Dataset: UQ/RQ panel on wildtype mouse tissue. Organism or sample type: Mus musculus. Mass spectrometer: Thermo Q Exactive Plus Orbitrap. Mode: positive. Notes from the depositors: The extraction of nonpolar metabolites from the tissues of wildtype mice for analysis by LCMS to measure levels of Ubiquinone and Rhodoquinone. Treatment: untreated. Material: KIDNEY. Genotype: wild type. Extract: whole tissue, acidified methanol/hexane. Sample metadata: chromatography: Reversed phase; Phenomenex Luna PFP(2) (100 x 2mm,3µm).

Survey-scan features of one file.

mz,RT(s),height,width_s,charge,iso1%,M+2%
925.519,45,1.3e6,5,1,53,-
813.504,45,3.6e5,1,-,-,-
928.424,45,3.3e5,3,-,-,-
869.467,45,2.9e5,4,-,-,-
844.463,45,2.1e6,3,1,50,33
831.509,45,9.7e5,4,1,43,-
806.508,46,7.8e6,4,1,49,21
868.464,46,5.1e5,4,-,-,-
606.295,46,3.2e5,2,1,35,15
808.572,51,3.9e5,2,-,-,-
762.575,51,3.5e5,1,-,-,-
769.448,51,4.1e5,1,-,-,-
762.587,52,3.5e5,5,-,-,-
768.266,53,5.0e5,46,1,47,-
769.446,53,4.5e5,1,-,-,-
768.555,53,6.8e7,87,1,48,13
789.468,53,1.4e6,2,-,-,-
773.493,53,7.7e6,2,1,51,13
751.513,53,7.2e6,2,1,50,13
768.848,53,4.5e5,65,1,47,-
808.518,53,3.8e5,4,-,-,-
796.568,53,5.7e5,2,1,48,-
812.524,53,3.7e5,54,-,-,-
768.325,53,5.5e5,43,-,-,-
959.002,54,4.5e5,2,2,106,-
769.448,55,4.1e5,2,-,-,-
951.002,57,9.2e5,2,2,91,-
811.610,58,5.0e5,46,-,-,-
834.610,59,3.8e5,45,-,-,-
719.541,60,5.5e5,49,-,-,-
814.537,62,3.3e5,42,-,-,-
769.447,63,4.2e5,32,-,-,-
718.538,63,1.3e6,98,-,-,-
889.576,71,5.6e5,156,-,-,-
629.547,73,1.3e6,162,1,37,-
808.578,78,6.1e5,30,-,-,-
809.584,78,2.9e5,10,-,-,-
809.605,86,3.0e5,4,-,-,-
808.578,86,5.6e5,3,-,-,-
808.577,88,5.3e5,3,-,-,-
795.570,89,5.8e5,162,-,-,-
784.516,92,3.4e5,42,-,-,-
780.542,94,7.3e5,12,2,50,-
784.511,94,3.6e5,6,-,-,-
784.509,94,3.4e5,3,-,-,-
779.541,95,9.5e5,11,2,99,-
747.479,95,7.7e5,8,-,-,-
792.044,95,3.3e5,11,-,-,-
748.500,95,5.1e5,14,-,-,-
838.526,95,3.0e5,16,-,-,-
625.370,96,3.1e5,3,2,74,-
784.517,100,3.1e5,57,-,-,-
898.589,102,5.0e5,4,1,51,20
876.607,102,7.3e5,4,1,55,-
768.438,106,7.4e5,1,-,-,-
768.327,106,4.6e5,23,-,-,-
812.543,107,2.9e5,1,-,-,-
808.578,108,5.3e5,1,1,51,-
808.601,109,5.6e5,4,-,-,-
808.578,110,5.5e5,4,-,-,-
777.561,110,3.2e6,152,-,-,-
776.558,111,6.4e6,149,-,-,-
882.592,112,1.0e6,4,-,-,-
860.615,113,6.9e5,4,1,50,-
883.599,113,5.0e5,4,1,33,-
812.542,115,3.1e5,3,-,-,-
768.436,123,6.4e5,2,-,-,-
768.437,125,6.4e5,1,-,-,-
878.620,128,9.3e5,4,1,49,-
860.621,128,3.1e5,4,1,53,-
900.602,128,7.4e5,4,1,57,-
809.600,130,4.8e5,19,-,-,-
808.597,131,9.6e5,28,-,-,-
806.576,131,3.5e5,1,-,-,-
806.557,132,3.4e5,2,-,-,-
806.576,132,3.5e5,1,-,-,-
812.546,134,3.2e5,2,1,47,-
806.559,136,3.3e5,4,-,-,-
809.603,136,3.0e5,3,-,-,-
806.576,136,3.5e5,1,1,49,-
768.437,139,5.7e5,2,1,32,-
993.052,142,3.4e5,7,2,100,-
863.634,142,4.2e5,5,-,-,-
884.610,143,9.2e5,5,1,52,-
862.626,143,8.2e5,5,-,-,-
812.545,145,3.3e5,2,-,-,-
810.593,149,6.1e5,4,-,-,-
812.546,150,3.4e5,2,-,-,-
812.546,152,3.4e5,1,-,-,-
808.594,157,1.2e6,9,-,-,-
810.611,157,8.0e5,11,-,-,-
809.596,158,5.9e5,7,-,-,-
810.594,161,5.9e5,10,-,-,-
810.614,164,5.8e5,1,-,-,-
808.573,165,5.7e5,1,-,-,-
810.613,170,6.3e5,2,-,-,-
808.597,171,7.7e5,11,-,-,-
810.614,173,5.9e5,1,-,-,-
812.547,176,3.5e5,2,-,-,-
808.598,177,5.1e5,2,-,-,-
808.573,177,5.1e5,29,-,-,-
812.546,206,3.8e5,7,-,-,-
722.556,221,3.6e5,11,-,-,-
701.560,234,3.0e6,46,1,68,-
723.545,234,3.8e5,37,-,-,-
834.603,234,9.1e5,12,1,54,-
808.581,235,3.1e6,13,1,37,-
828.550,235,2.4e6,6,1,50,-
782.569,235,2.3e6,15,1,50,-
780.555,235,1.0e6,16,1,48,-
832.582,235,6.2e5,13,1,47,-
804.553,235,3.7e5,11,1,45,-
810.608,236,1.5e6,12,1,47,-
784.597,236,6.8e5,11,-,-,-
756.559,236,4.0e5,14,1,40,-
772.574,236,3.8e5,19,1,26,-
838.552,236,3.6e5,9,1,30,-
625.518,236,3.0e5,88,1,44,-
786.602,237,7.2e6,15,-,-,-
836.532,237,2.0e6,16,1,54,-
788.615,237,2.0e6,11,-,-,-
812.613,237,1.8e6,14,-,-,-
813.635,237,7.4e5,9,-,-,-
689.566,237,4.0e5,16,1,43,10
815.689,237,3.1e5,18,-,-,-
752.560,237,5.4e6,21,1,49,21
762.502,237,5.1e6,9,1,49,-
744.555,237,4.7e6,147,1,48,13
760.587,237,3.4e6,15,1,47,-
764.537,237,1.3e6,18,-,-,-
758.570,237,9.7e5,15,-,-,-
623.503,237,7.1e5,9,1,50,-
814.624,237,6.3e5,10,-,-,-
734.571,238,3.0e5,15,1,52,-
728.559,239,8.8e5,16,1,48,21
789.624,239,6.7e5,12,-,-,-
883.532,239,4.6e5,8,1,52,-
787.602,239,3.4e6,15,-,-,-
703.568,239,1.6e6,13,-,-,-
759.575,239,4.6e5,16,-,-,-
778.569,240,1.5e6,19,-,-,-
765.556,240,5.7e5,12,-,-,-
806.569,241,1.4e7,12,1,51,-
704.575,241,6.7e5,10,1,25,-
813.652,241,5.8e5,5,-,-,-
812.512,241,1.0e6,5,1,49,-
738.507,242,5.5e6,6,1,44,16
628.195,244,8.3e6,2,1,60,44
788.516,244,7.5e6,7,1,50,-
820.524,244,1.4e6,5,1,56,21
714.507,244,6.1e5,7,1,47,-
633.147,244,5.9e5,2,1,60,45
986.714,247,6.0e5,2,1,60,-
765.530,247,4.3e5,7,-,-,-
970.721,250,6.8e5,3,1,63,-
992.704,250,4.2e5,4,1,59,-
944.707,250,3.4e5,3,1,61,-
915.599,252,3.0e5,4,1,51,27
702.216,254,8.5e6,2,1,67,53
707.172,254,8.7e5,3,1,61,48
852.238,254,3.0e5,2,1,84,67
667.179,254,3.0e5,2,1,65,52
615.368,254,3.2e5,2,1,45,-
818.678,258,7.0e5,4,1,52,-
840.659,258,5.9e5,4,1,53,-
642.212,260,5.2e5,2,1,63,46
776.234,261,6.9e6,2,1,75,61
781.197,261,7.8e5,2,1,63,53
679.450,261,5.6e5,3,-,-,-
799.565,266,4.5e5,4,-,-,-
825.579,266,3.9e5,3,1,44,-
850.253,268,5.0e6,2,1,81,69
855.221,269,8.3e5,3,-,-,-
856.213,269,5.6e5,3,1,85,46
716.232,269,4.6e5,3,1,69,56
637.479,270,8.8e5,2,1,43,-
677.493,270,6.9e5,4,1,42,-
723.555,270,6.3e5,2,-,-,-
893.585,270,5.1e5,5,1,51,-
621.488,270,3.5e5,2,-,-,-
804.624,270,3.5e5,5,-,-,-
888.638,270,3.4e5,4,1,70,29
603.441,270,3.3e5,3,1,38,18
632.528,270,3.1e5,4,-,-,-
831.641,270,3.0e5,2,-,-,-
613.481,271,1.1e7,4,1,41,10
608.525,271,4.1e6,3,1,43,10
684.554,271,2.2e6,3,1,54,-
784.678,271,1.9e6,3,1,53,-
629.456,271,7.2e5,4,1,37,-
813.621,271,7.0e5,3,-,-,-
939.691,271,5.0e5,7,1,69,-
965.703,271,4.5e5,9,1,69,-
767.673,271,3.6e5,4,-,-,-
821.562,271,2.9e5,4,-,-,-
663.496,271,2.3e7,3,1,45,-
639.496,271,1.9e7,3,1,43,-
617.514,271,1.5e7,2,1,43,10
658.541,271,9.7e6,3,1,48,-
641.511,271,8.9e6,2,1,42,-
